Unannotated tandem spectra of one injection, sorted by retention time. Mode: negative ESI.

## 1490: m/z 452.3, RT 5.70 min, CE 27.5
255.3 | 999; 256.3 | 95

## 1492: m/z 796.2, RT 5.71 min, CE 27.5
311.3 | 133; 336.5 | 82; 476.3 | 421; 476.9 | 119; 518.6 | 83; 536.5 | 197
537.5 | 66; 647.7 | 45; 648.5 | 55; 673.4 | 121; 674.5 | 71; 680.5 | 219
681.7 | 72; 694.6 | 60; 698.6 | 82; 731.3 | 714; 732.3 | 286; 733.5 | 97
736.4 | 40; 749.3 | 999; 750.2 | 214; 751.3 | 84; 759.6 | 60; 774.9 | 345
775.6 | 216

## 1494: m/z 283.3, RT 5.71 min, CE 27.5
83.0 | 47; 135.1 | 114; 154.9 | 65; 159.0 | 64; 161.2 | 48; 163.1 | 60
174.2 | 372; 187.2 | 277; 189.1 | 104; 199.3 | 146; 223.3 | 49; 238.0 | 114
238.9 | 79; 240.1 | 53; 250.1 | 44; 251.3 | 103; 253.1 | 187; 255.1 | 72
263.4 | 71; 264.5 | 193; 265.4 | 999; 266.3 | 163; 283.3 | 466

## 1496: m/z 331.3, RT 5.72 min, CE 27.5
313.3 | 999; 314.3 | 178

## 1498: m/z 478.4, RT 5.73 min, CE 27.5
281.3 | 999; 282.3 | 96

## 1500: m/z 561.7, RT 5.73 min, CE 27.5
256.0 | 146; 341.1 | 107; 427.4 | 372; 428.3 | 999; 429.3 | 452; 430.6 | 95
499.4 | 42; 500.6 | 49; 543.7 | 116

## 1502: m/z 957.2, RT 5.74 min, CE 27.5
281.1 | 91; 478.3 | 999

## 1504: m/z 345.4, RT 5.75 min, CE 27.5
313.3 | 999; 314.3 | 238; 331.3 | 47

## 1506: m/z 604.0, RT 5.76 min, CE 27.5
273.2 | 58; 457.2 | 999; 483.3 | 154; 528.5 | 42; 542.2 | 766; 559.5 | 40
585.2 | 44

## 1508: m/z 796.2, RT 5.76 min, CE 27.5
262.1 | 55; 311.4 | 140; 420.5 | 48; 476.4 | 300; 518.7 | 64; 536.6 | 155
537.5 | 45; 647.5 | 45; 673.5 | 125; 674.5 | 69; 680.5 | 301; 681.5 | 90
694.6 | 102; 698.4 | 52; 731.2 | 704; 732.4 | 222; 733.5 | 52; 749.2 | 999
750.3 | 233; 751.4 | 82; 759.5 | 75; 775.2 | 540; 776.1 | 130

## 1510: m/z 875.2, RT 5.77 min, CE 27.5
741.7 | 999; 742.6 | 564; 743.7 | 236

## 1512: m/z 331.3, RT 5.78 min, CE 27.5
313.3 | 999; 314.3 | 227; 331.2 | 49

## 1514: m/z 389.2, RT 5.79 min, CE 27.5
297.2 | 999; 315.2 | 850

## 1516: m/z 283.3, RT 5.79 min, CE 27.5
83.0 | 105; 109.0 | 72; 135.0 | 121; 159.1 | 82; 161.2 | 69; 163.2 | 51
173.0 | 60; 174.1 | 563; 185.1 | 46; 187.0 | 192; 189.2 | 114; 199.1 | 273
200.2 | 44; 214.2 | 60; 255.2 | 88; 263.2 | 115; 265.1 | 999; 266.2 | 175

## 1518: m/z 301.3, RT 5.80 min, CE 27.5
203.3 | 68; 227.1 | 51; 257.2 | 999; 283.1 | 46

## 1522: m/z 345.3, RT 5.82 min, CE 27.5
313.3 | 999; 314.3 | 200; 331.3 | 48

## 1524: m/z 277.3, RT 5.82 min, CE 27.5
179.2 | 59; 233.2 | 999; 259.2 | 294; 275.1 | 40

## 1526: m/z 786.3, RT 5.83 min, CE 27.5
281.2 | 86; 417.4 | 177; 435.4 | 49; 699.5 | 999

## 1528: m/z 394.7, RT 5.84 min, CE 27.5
179.0 | 68; 207.0 | 63; 210.8 | 115; 277.5 | 69; 281.2 | 54; 301.4 | 199
302.9 | 106; 313.4 | 49; 314.2 | 210; 319.5 | 316; 320.3 | 79; 326.5 | 123
333.3 | 100; 335.2 | 170; 338.2 | 999; 339.4 | 74; 349.5 | 229; 350.4 | 347
351.3 | 464; 352.4 | 81; 353.2 | 67; 355.2 | 83; 362.1 | 81; 363.3 | 122
364.4 | 54; 366.7 | 77; 371.2 | 83; 373.3 | 139; 374.3 | 158; 375.3 | 308
376.4 | 316; 377.5 | 130; 379.0 | 50; 379.9 | 149; 380.5 | 86; 394.5 | 373

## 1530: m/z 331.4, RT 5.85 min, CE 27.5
313.3 | 999; 314.4 | 174

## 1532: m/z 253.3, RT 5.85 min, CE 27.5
83.0 | 14; 97.1 | 10; 127.1 | 10; 153.1 | 19; 178.9 | 11; 191.3 | 25
193.2 | 13; 194.1 | 12; 195.2 | 11; 209.1 | 51; 210.1 | 11; 220.6 | 12
235.2 | 228; 236.2 | 48; 253.2 | 999

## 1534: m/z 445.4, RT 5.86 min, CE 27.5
191.0 | 91; 313.3 | 999; 314.3 | 215; 415.3 | 324; 416.4 | 114; 427.4 | 132
428.3 | 49

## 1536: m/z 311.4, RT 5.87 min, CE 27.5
124.9 | 43; 170.0 | 53; 182.9 | 869; 184.1 | 102; 197.0 | 69; 267.0 | 71
268.1 | 124; 293.3 | 999; 294.3 | 219; 295.2 | 52; 311.4 | 430

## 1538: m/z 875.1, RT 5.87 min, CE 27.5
712.4 | 77; 741.6 | 999; 742.7 | 564; 743.7 | 217

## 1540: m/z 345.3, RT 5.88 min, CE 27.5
313.3 | 999; 314.3 | 245; 331.3 | 56

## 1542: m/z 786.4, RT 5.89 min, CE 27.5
281.3 | 62; 417.2 | 173; 699.4 | 999

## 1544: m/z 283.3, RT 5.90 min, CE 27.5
135.0 | 63; 159.2 | 43; 174.0 | 35; 189.1 | 29; 227.2 | 31; 255.3 | 41
263.9 | 64; 265.3 | 707; 266.2 | 138; 283.3 | 999

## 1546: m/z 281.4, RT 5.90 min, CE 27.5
118.1 | 23; 214.8 | 61; 216.2 | 28; 226.0 | 44; 236.6 | 43; 237.4 | 35
238.9 | 41; 239.5 | 59; 246.5 | 33; 248.1 | 91; 249.2 | 29; 250.2 | 33
251.2 | 92; 252.9 | 57; 254.0 | 43; 261.0 | 35; 262.2 | 297; 263.3 | 558
264.4 | 212; 265.5 | 23; 266.4 | 26; 281.3 | 999

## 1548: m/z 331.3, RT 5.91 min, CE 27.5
313.3 | 999; 314.3 | 201; 331.3 | 49

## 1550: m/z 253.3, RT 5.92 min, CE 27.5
97.1 | 10; 120.1 | 6; 125.0 | 7; 165.0 | 12; 169.0 | 10; 209.0 | 17
217.2 | 6; 221.1 | 9; 223.0 | 8; 233.1 | 15; 235.2 | 138; 236.3 | 54
253.2 | 999

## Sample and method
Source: Rattus norvegicus
Acquired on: Thermo Q Exactive Orbitrap
Material: brain tissue
Method: negative mode, reversed phase C18-PFP
This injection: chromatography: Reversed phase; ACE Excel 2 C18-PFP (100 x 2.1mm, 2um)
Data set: Cocaine administration and withdrawal
